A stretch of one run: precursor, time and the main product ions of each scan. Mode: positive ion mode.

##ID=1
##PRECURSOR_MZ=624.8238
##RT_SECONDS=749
|m/z (Th)|I|
|---:|---:|
|578.2275|12|
|502.8806|19|
|470.2507|11|
|352.8965|11|
|336.9297|19|
|334.9318|16|
|313.2731|12|
|311.2931|13|
|295.9392|13|
|294.9360|16|
|284.9120|23|
|270.9805|18|
|226.9517|100|
|223.0073|15|
|218.9236|15|
|216.9202|67|
|215.0698|14|
|213.9476|11|
|200.9527|23|
|191.0679|13|
|181.0839|11|
|158.9641|37|
$$$$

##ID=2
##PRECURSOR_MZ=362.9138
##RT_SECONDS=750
|m/z (Th)|I|
|---:|---:|
|347.2172|7|
|344.2346|9|
|333.1521|19|
|295.0865|14|
|276.0243|12|
|256.1153|11|
|242.0579|13|
|240.0568|14|
|235.2238|7|
|233.8492|5|
|233.0890|16|
|231.0698|14|
|230.0537|17|
|226.9551|23|
|207.1351|19|
|193.0807|11|
|185.0226|13|
|158.9652|100|
|149.1544|6|
|149.1277|25|
|90.9755|18|
|90.9051|13|
$$$$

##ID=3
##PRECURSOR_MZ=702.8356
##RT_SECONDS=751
|m/z (Th)|I|
|---:|---:|
|477.4240|3|
|434.8918|3|
|432.8983|4|
|431.9159|3|
|430.9128|9|
|430.1821|3|
|402.3441|3|
|363.9373|3|
|362.9283|25|
|361.8575|4|
|347.0101|4|
|337.9391|3|
|296.9417|6|
|294.9382|13|
|292.9405|3|
|227.9631|6|
|226.9517|100|
|218.9157|3|
|200.9610|3|
|165.0518|3|
|162.9391|4|
|158.9642|13|
$$$$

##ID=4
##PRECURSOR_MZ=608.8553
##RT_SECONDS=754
|m/z (Th)|I|
|---:|---:|
|606.8809|10|
|511.9093|13|
|498.8901|15|
|430.9034|15|
|404.9108|24|
|395.2469|11|
|379.9243|15|
|336.9329|71|
|310.9318|10|
|270.9744|36|
|268.9619|11|
|268.9394|15|
|265.9624|14|
|249.1405|12|
|226.9501|38|
|202.9638|12|
|200.9515|100|
|197.9764|11|
|197.0814|12|
|158.9629|14|
|135.0067|12|
|129.9877|19|
$$$$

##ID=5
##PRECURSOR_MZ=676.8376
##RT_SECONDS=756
|m/z (Th)|I|
|---:|---:|
|642.9276|28|
|608.8677|16|
|548.8511|17|
|472.9023|44|
|469.9401|16|
|447.9144|23|
|430.9276|14|
|404.9144|65|
|402.8612|16|
|401.9446|19|
|397.8359|16|
|363.9308|18|
|362.9268|21|
|337.0378|17|
|336.9282|100|
|319.1382|17|
|270.9774|22|
|226.9540|51|
|216.9191|15|
|201.9535|14|
|200.9493|16|
|158.9640|17|
$$$$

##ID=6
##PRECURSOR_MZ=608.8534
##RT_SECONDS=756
|m/z (Th)|I|
|---:|---:|
|498.9138|13|
|473.9279|13|
|446.8993|16|
|430.9176|13|
|420.8817|14|
|405.3643|15|
|404.9168|23|
|382.9182|12|
|362.9263|21|
|336.9290|61|
|307.2275|12|
|298.9745|12|
|270.9773|30|
|269.9464|14|
|268.9459|11|
|265.9695|26|
|226.9558|21|
|200.9553|100|
|163.0034|17|
|159.9787|17|
|158.9644|14|
|135.0001|15|
$$$$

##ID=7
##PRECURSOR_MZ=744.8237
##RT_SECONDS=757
|m/z (Th)|I|
|---:|---:|
|702.8544|14|
|664.9380|15|
|608.8735|28|
|566.9138|17|
|540.8870|49|
|537.9069|15|
|517.8947|15|
|474.9424|19|
|472.8964|100|
|469.9359|13|
|430.9258|33|
|404.9210|27|
|376.9716|15|
|336.9288|37|
|333.9460|21|
|304.2073|13|
|294.9400|20|
|265.9664|22|
|227.9563|14|
|226.9548|40|
|200.9600|15|
|158.9574|18|
$$$$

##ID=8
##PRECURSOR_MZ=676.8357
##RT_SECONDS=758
|m/z (Th)|I|
|---:|---:|
|540.8954|33|
|472.9063|65|
|469.9361|20|
|430.9109|25|
|417.2221|18|
|406.9487|17|
|404.9136|80|
|404.0873|17|
|376.9897|20|
|362.9481|17|
|362.9229|31|
|336.9244|73|
|333.9502|17|
|294.9304|29|
|270.9807|22|
|268.9568|20|
|268.9296|17|
|265.9665|52|
|226.9514|43|
|200.9517|100|
|158.9619|30|
|129.9923|17|
$$$$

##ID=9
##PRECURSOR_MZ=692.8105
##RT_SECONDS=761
|m/z (Th)|I|
|---:|---:|
|690.1876|13|
|632.9120|14|
|472.8993|17|
|456.2440|13|
|430.9174|18|
|404.9170|17|
|362.9301|20|
|352.8958|23|
|336.9225|27|
|294.9387|29|
|282.0051|16|
|243.0999|14|
|226.9511|100|
|225.0744|18|
|218.9282|13|
|218.1157|22|
|217.9305|14|
|216.9224|22|
|200.9531|25|
|174.9397|18|
|158.9647|25|
|134.9995|13|
$$$$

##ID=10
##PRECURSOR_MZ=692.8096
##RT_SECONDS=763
|m/z (Th)|I|
|---:|---:|
|690.1708|16|
|535.3993|11|
|434.8938|12|
|430.9088|23|
|420.8947|12|
|411.2083|10|
|406.9376|15|
|354.8893|11|
|352.8983|23|
|336.9536|16|
|336.9244|17|
|329.2426|11|
|242.9328|10|
|228.9645|12|
|227.9598|20|
|226.9523|100|
|219.9279|12|
|218.9165|11|
|216.9225|23|
|200.9550|13|
|158.9645|47|
|90.9777|12|
$$$$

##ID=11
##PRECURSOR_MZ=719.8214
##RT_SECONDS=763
|m/z (Th)|I|
|---:|---:|
|520.4153|18|
|492.8642|17|
|465.2036|17|
|430.9048|34|
|422.8722|24|
|420.8897|17|
|409.1608|18|
|393.0432|17|
|378.9250|18|
|362.9246|38|
|336.9326|18|
|310.9243|35|
|243.9403|34|
|242.9209|17|
|239.9616|20|
|226.9519|85|
|222.8624|21|
|216.9190|17|
|202.9558|18|
|200.9541|19|
|174.9562|18|
|158.9610|100|
$$$$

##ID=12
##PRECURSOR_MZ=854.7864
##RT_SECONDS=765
|m/z (Th)|I|
|---:|---:|
|583.8851|19|
|517.9574|20|
|469.9414|25|
|454.1567|19|
|448.0194|18|
|446.9208|22|
|432.9126|19|
|430.9164|29|
|422.8885|19|
|379.9174|23|
|378.9434|21|
|378.9148|34|
|362.9267|34|
|336.9234|36|
|321.9635|19|
|285.0691|21|
|270.9705|18|
|228.9524|20|
|227.9586|21|
|226.9526|100|
|215.0675|18|
|197.9740|23|
$$$$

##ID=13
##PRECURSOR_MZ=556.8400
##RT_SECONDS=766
|m/z (Th)|I|
|---:|---:|
|554.8859|18|
|490.4115|13|
|489.7991|13|
|434.8955|17|
|404.9254|10|
|366.9216|14|
|351.2066|10|
|333.2164|10|
|282.0702|13|
|276.9298|12|
|271.9777|16|
|270.9842|11|
|226.9525|100|
|223.0975|11|
|218.9185|12|
|216.9220|41|
|215.0591|13|
|200.9573|41|
|159.9662|11|
|158.9650|15|
|148.9345|14|
|90.9760|15|
$$$$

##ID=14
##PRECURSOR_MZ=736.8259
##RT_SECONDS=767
|m/z (Th)|I|
|---:|---:|
|702.8754|13|
|634.8812|18|
|624.7965|13|
|602.8950|13|
|601.5226|14|
|601.2346|13|
|566.8892|17|
|500.9218|12|
|498.9084|13|
|431.9207|15|
|430.9151|54|
|399.2910|14|
|396.9244|12|
|394.8983|12|
|379.2090|11|
|365.9756|12|
|362.9268|49|
|294.9369|19|
|270.9714|29|
|226.9522|100|
|218.9379|12|
|200.9497|14|
$$$$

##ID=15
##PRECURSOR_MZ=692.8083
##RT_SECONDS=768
|m/z (Th)|I|
|---:|---:|
|689.5742|12|
|654.5253|12|
|566.8809|20|
|467.3053|16|
|430.9070|13|
|420.8880|18|
|408.8794|13|
|362.9210|15|
|359.1464|13|
|352.9012|42|
|338.9112|12|
|337.9520|13|
|336.9250|14|
|294.9419|11|
|286.9012|14|
|239.1147|15|
|226.9533|100|
|218.9214|13|
|216.9270|40|
|200.9534|20|
|158.9674|20|
|132.9890|13|
$$$$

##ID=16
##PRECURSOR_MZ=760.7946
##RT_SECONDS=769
|m/z (Th)|I|
|---:|---:|
|608.8879|17|
|566.8868|15|
|498.9140|14|
|490.8697|20|
|489.9038|18|
|488.8690|13|
|472.9135|15|
|427.2341|13|
|423.0977|14|
|420.8868|53|
|362.9251|28|
|352.9015|21|
|344.8651|13|
|336.9300|29|
|284.9143|14|
|265.9644|15|
|227.9630|14|
|226.9531|100|
|216.9211|16|
|159.9712|14|
|158.9656|51|
|106.9501|15|
$$$$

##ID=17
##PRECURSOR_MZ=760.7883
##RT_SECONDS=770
|m/z (Th)|I|
|---:|---:|
|608.8890|13|
|560.8277|15|
|502.8756|14|
|498.8823|14|
|488.8675|17|
|434.8775|14|
|430.9189|19|
|423.1627|15|
|420.8873|15|
|353.9068|14|
|352.8956|32|
|351.9758|13|
|338.9364|16|
|336.9289|34|
|287.0010|14|
|282.9596|13|
|270.9657|14|
|226.9524|100|
|218.9196|22|
|200.9530|25|
|158.9650|16|
|153.0498|13|
$$$$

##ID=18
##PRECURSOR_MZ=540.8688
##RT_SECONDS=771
|m/z (Th)|I|
|---:|---:|
|539.3442|11|
|502.4899|12|
|475.0508|9|
|473.1485|9|
|472.9451|9|
|469.9290|10|
|405.9109|13|
|404.9161|49|
|336.9279|47|
|287.1666|10|
|270.9792|28|
|268.9608|14|
|266.9628|11|
|265.9656|18|
|257.0830|12|
|226.9561|33|
|201.9479|11|
|200.9526|100|
|193.0765|15|
|173.0190|11|
|158.9647|35|
|132.9730|9|
$$$$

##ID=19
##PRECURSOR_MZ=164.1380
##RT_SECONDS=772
|m/z (Th)|I|
|---:|---:|
|150.1226|9|
|149.1216|25|
|148.1141|19|
|138.0908|3|
|136.8913|6|
|136.1518|3|
|136.1050|6|
|135.1053|100|
|134.0967|68|
|133.0808|6|
|122.1005|6|
|122.0864|7|
|121.0867|6|
|120.0817|31|
|119.0663|8|
|118.0500|5|
|107.0859|7|
|107.0715|9|
|106.0668|12|
|104.0515|7|
|94.0732|7|
|93.0606|6|
$$$$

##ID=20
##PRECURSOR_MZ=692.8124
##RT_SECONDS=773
|m/z (Th)|I|
|---:|---:|
|608.8994|13|
|504.2355|9|
|431.9197|11|
|430.8987|10|
|404.9144|21|
|362.9199|25|
|355.0807|11|
|352.9016|18|
|336.9215|10|
|329.2428|9|
|294.9354|9|
|285.9268|9|
|285.0189|9|
|265.9687|11|
|227.9564|36|
|226.9498|100|
|218.9227|10|
|216.9225|10|
|201.9761|9|
|199.9870|10|
|158.9661|25|
|135.0048|10|
$$$$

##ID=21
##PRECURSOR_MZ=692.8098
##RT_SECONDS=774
|m/z (Th)|I|
|---:|---:|
|685.9303|14|
|638.8411|15|
|612.8634|15|
|608.8939|17|
|570.8876|14|
|510.8618|14|
|434.8842|14|
|430.9100|18|
|427.3693|14|
|420.8839|18|
|404.9204|13|
|386.1805|13|
|362.9247|24|
|226.9510|100|
|218.9228|24|
|216.9240|26|
|215.1521|14|
|200.9540|13|
|174.9377|14|
|158.9669|27|
|91.9790|21|
|90.9777|14|
$$$$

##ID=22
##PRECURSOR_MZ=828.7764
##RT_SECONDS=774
|m/z (Th)|I|
|---:|---:|
|777.7994|16|
|515.9211|13|
|503.3819|13|
|498.9178|27|
|498.8822|25|
|489.8907|14|
|488.8689|22|
|430.9128|33|
|422.8780|22|
|421.8965|22|
|420.8873|22|
|419.9469|13|
|404.9191|28|
|362.9273|27|
|354.8995|29|
|353.9376|13|
|352.9033|37|
|336.9270|21|
|282.9427|17|
|270.9766|15|
|226.9522|100|
|200.9562|16|
$$$$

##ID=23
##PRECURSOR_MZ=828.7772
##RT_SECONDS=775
|m/z (Th)|I|
|---:|---:|
|797.6381|17|
|729.8301|18|
|490.8759|24|
|488.8690|31|
|472.9147|25|
|437.8702|19|
|430.9147|16|
|422.8811|36|
|421.8924|18|
|420.8834|45|
|379.2461|16|
|362.9326|21|
|352.9034|62|
|351.1869|17|
|336.9273|30|
|294.9408|33|
|284.9007|18|
|226.9523|100|
|219.0518|16|
|216.9254|28|
|207.1074|18|
|158.9613|17|
$$$$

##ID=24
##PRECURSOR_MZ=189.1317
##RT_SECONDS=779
|m/z (Th)|I|
|---:|---:|
|187.1243|10|
|186.1183|17|
|174.8082|5|
|174.1164|24|
|173.1053|10|
|171.0917|13|
|160.1120|30|
|159.1082|14|
|151.0836|7|
|150.1237|20|
|149.1220|26|
|136.1745|7|
|135.1014|14|
|134.0974|100|
|130.0647|13|
|115.0502|13|
|107.0834|6|
|93.0679|17|
$$$$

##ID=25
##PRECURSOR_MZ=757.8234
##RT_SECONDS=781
|m/z (Th)|I|
|---:|---:|
|624.8472|31|
|620.1758|18|
|608.8827|18|
|566.8798|15|
|490.9168|15|
|488.8829|27|
|488.8591|33|
|440.2345|16|
|430.9158|27|
|420.8838|25|
|363.9246|20|
|362.9258|44|
|352.8222|14|
|266.1531|15|
|228.9550|15|
|227.9563|17|
|226.9520|100|
|221.9716|15|
|200.9418|17|
|191.1066|15|
|158.9643|26|
|129.9878|18|
$$$$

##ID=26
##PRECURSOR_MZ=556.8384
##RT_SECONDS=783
|m/z (Th)|I|
|---:|---:|
|436.9009|16|
|421.3428|15|
|337.9332|19|
|337.1653|15|
|336.9242|29|
|306.0667|16|
|298.9160|28|
|294.9411|15|
|276.9325|20|
|263.1231|19|
|248.9348|14|
|227.9506|17|
|226.9529|100|
|218.9182|26|
|217.1211|15|
|216.9234|66|
|200.9523|14|
|158.9652|49|
|155.1051|21|
|150.9324|16|
|135.0021|14|
|90.9772|18|
$$$$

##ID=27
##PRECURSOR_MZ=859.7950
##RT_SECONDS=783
|m/z (Th)|I|
|---:|---:|
|812.8812|14|
|721.8259|16|
|720.8712|25|
|703.9088|18|
|689.3171|17|
|677.0773|18|
|676.8806|34|
|651.8439|15|
|634.0963|17|
|584.8856|20|
|582.9139|19|
|521.0054|17|
|447.9055|22|
|446.8742|16|
|431.9261|17|
|430.9189|50|
|404.9085|24|
|362.9258|32|
|338.0283|17|
|226.9545|100|
|216.9218|15|
|158.9606|16|
$$$$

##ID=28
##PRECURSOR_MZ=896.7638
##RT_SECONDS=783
|m/z (Th)|I|
|---:|---:|
|846.8537|16|
|753.8482|16|
|745.9677|15|
|686.4359|15|
|676.8909|15|
|634.8799|15|
|624.8383|17|
|615.5859|17|
|566.8986|20|
|558.8625|17|
|557.8623|18|
|488.8679|20|
|466.2169|15|
|430.9167|22|
|422.8838|21|
|420.8832|38|
|404.9246|16|
|362.9306|41|
|336.9265|24|
|233.9114|15|
|226.9536|100|
|216.9364|17|
$$$$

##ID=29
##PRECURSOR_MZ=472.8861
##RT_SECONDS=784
|m/z (Th)|I|
|---:|---:|
|470.3067|11|
|464.8286|12|
|441.2867|16|
|405.1958|11|
|383.2361|11|
|367.2841|25|
|301.1521|14|
|227.9650|12|
|226.9531|13|
|203.0402|17|
|200.9519|100|
|200.0651|11|
|179.0702|17|
|158.9928|14|
|158.9627|11|
|140.9629|10|
|136.0074|13|
|135.0037|38|
|132.9839|14|
|129.9944|14|
|106.9496|17|
|90.9793|10|
$$$$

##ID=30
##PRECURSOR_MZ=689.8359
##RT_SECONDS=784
|m/z (Th)|I|
|---:|---:|
|660.8308|14|
|634.8615|11|
|608.8729|16|
|566.8921|15|
|556.8384|12|
|542.8973|11|
|540.8760|15|
|509.9880|10|
|500.8875|11|
|498.9005|12|
|488.8815|22|
|441.1655|10|
|430.9114|22|
|421.9178|10|
|420.8872|42|
|362.9267|18|
|352.8965|19|
|336.9288|15|
|309.1583|11|
|284.9204|12|
|226.9515|100|
|158.9647|29|
$$$$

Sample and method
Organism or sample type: Acropora yongei
Instrument: maXis
Method: C18 UPLC, positive ESI, maXis Q-TOF
Extract: 70% methanol
Material: coral tissue extract
Dataset: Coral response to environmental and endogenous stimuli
